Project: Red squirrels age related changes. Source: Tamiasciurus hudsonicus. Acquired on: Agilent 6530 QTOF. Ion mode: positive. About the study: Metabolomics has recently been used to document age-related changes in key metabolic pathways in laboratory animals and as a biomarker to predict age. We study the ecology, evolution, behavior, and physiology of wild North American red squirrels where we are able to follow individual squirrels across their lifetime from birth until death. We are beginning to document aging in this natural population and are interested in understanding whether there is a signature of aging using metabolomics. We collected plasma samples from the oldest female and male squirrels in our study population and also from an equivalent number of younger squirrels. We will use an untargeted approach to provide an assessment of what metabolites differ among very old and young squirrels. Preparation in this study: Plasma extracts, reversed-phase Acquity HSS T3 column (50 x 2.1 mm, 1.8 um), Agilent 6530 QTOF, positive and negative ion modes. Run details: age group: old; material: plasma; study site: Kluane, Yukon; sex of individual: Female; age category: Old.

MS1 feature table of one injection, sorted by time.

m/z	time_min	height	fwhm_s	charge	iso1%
266.640	21.95	1.2e4	7	-	-
831.504	21.95	5.0e3	3	1	38
309.230	21.95	4.8e3	2	-	-
329.241	21.96	1.8e4	4	-	-
315.197	21.96	1.1e4	3	1	26
830.504	21.96	5.6e3	3	-	-
406.295	21.96	4.7e3	3	-	-
271.239	21.96	2.9e3	5	-	-
453.298	21.97	1.2e4	4	1	41
371.225	21.97	6.8e3	3	1	25
375.251	21.98	1.2e4	7	1	27
443.312	21.98	9.7e3	3	1	33
503.333	21.98	6.1e3	4	-	-
465.299	21.98	4.8e3	2	-	-
597.343	21.98	4.6e3	3	-	-
335.216	21.98	4.1e3	4	-	-
659.405	21.98	1.1e4	6	1	45
305.245	21.98	9.5e3	11	-	-
298.249	21.98	6.9e3	5	-	-
345.239	21.98	6.0e3	4	-	-
442.232	21.98	4.4e3	3	-	-
415.356	21.99	1.3e4	3	1	33
441.372	21.99	1.2e4	3	1	35
423.361	21.99	6.4e3	3	-	-
219.174	22.00	1.0e4	5	1	16
589.859	22.00	6.3e3	4	1	36
821.472	22.00	5.3e3	3	1	48
868.529	22.00	3.8e3	12	1	59
882.512	22.00	3.3e3	15	-	-
288.634	22.01	1.7e4	4	-	-
287.634	22.01	8.9e3	4	2	34
289.632	22.01	8.8e3	3	2	37
548.301	22.01	7.6e3	2	2	49
798.978	22.01	7.0e3	3	2	92
604.295	22.01	6.0e3	3	-	-
801.985	22.01	5.6e3	2	2	89
600.288	22.01	5.6e3	3	-	-
487.324	22.01	5.0e3	6	-	-
270.279	22.01	4.9e3	3	-	-
184.073	22.01	4.7e3	4	-	-
558.298	22.01	4.6e3	3	-	-
427.762	22.01	3.8e3	3	2	59
287.134	22.01	3.5e3	4	-	-
289.248	22.01	3.3e3	4	-	-
551.316	22.03	7.8e3	3	1	25
860.525	22.03	4.1e3	5	-	-
848.520	22.03	3.1e3	3	-	-
588.853	22.03	8.5e3	4	2	89
300.634	22.03	4.8e3	3	-	-
898.536	22.03	3.9e3	14	1	53
509.336	22.03	3.7e3	7	-	-
291.647	22.04	1.9e4	4	2	34
287.236	22.04	1.7e4	4	1	25
260.640	22.04	1.4e4	4	2	33
457.365	22.04	1.1e4	4	-	-
500.279	22.04	8.7e3	2	-	-
583.398	22.04	8.5e3	3	1	40
743.433	22.04	6.1e3	4	1	60
600.852	22.04	6.1e3	3	-	-
959.618	22.04	5.7e3	3	1	63
590.328	22.04	5.3e3	3	1	48
569.844	22.04	5.3e3	3	2	102
531.343	22.04	4.3e3	7	-	-
501.293	22.04	3.7e3	3	-	-
189.163	22.04	3.6e3	4	-	-
258.623	22.04	3.5e3	4	-	-
657.371	22.05	1.8e4	4	1	43
382.272	22.05	1.3e4	5	-	-
475.376	22.05	8.5e3	3	-	-
439.353	22.05	7.0e3	2	1	33
636.445	22.05	6.7e3	4	-	-
721.353	22.05	6.4e3	3	-	-
704.386	22.05	4.7e3	3	1	48
664.453	22.05	4.4e3	3	1	51
403.249	22.05	3.2e3	2	-	-
347.221	22.06	1.8e4	3	1	22
663.387	22.06	6.9e3	4	-	-
649.388	22.06	3.7e3	4	2	80
625.419	22.06	3.6e3	4	-	-
380.333	22.06	3.6e3	5	-	-
325.234	22.06	3.4e3	3	-	-
723.361	22.06	2.9e3	3	-	-
524.276	22.07	7.3e3	3	-	-
397.238	22.07	7.2e3	5	1	35
526.300	22.07	6.5e3	2	-	-
270.623	22.07	4.4e3	3	-	-
454.327	22.07	3.6e3	3	-	-
371.232	22.08	1.7e4	3	1	24
140.994	22.08	8.2e3	17	-	-
842.503	22.08	7.4e3	4	1	52
257.212	22.08	6.4e3	3	-	-
349.240	22.08	4.8e3	6	-	-
345.239	22.08	4.7e3	3	-	-
309.230	22.08	4.5e3	4	-	-
399.251	22.08	1.7e4	3	1	24
145.955	22.08	1.1e4	16	-	-
99.969	22.08	9.0e3	16	-	-
331.229	22.08	8.3e3	2	-	-
508.340	22.08	7.4e3	4	-	-
246.185	22.09	1.5e4	3	1	22
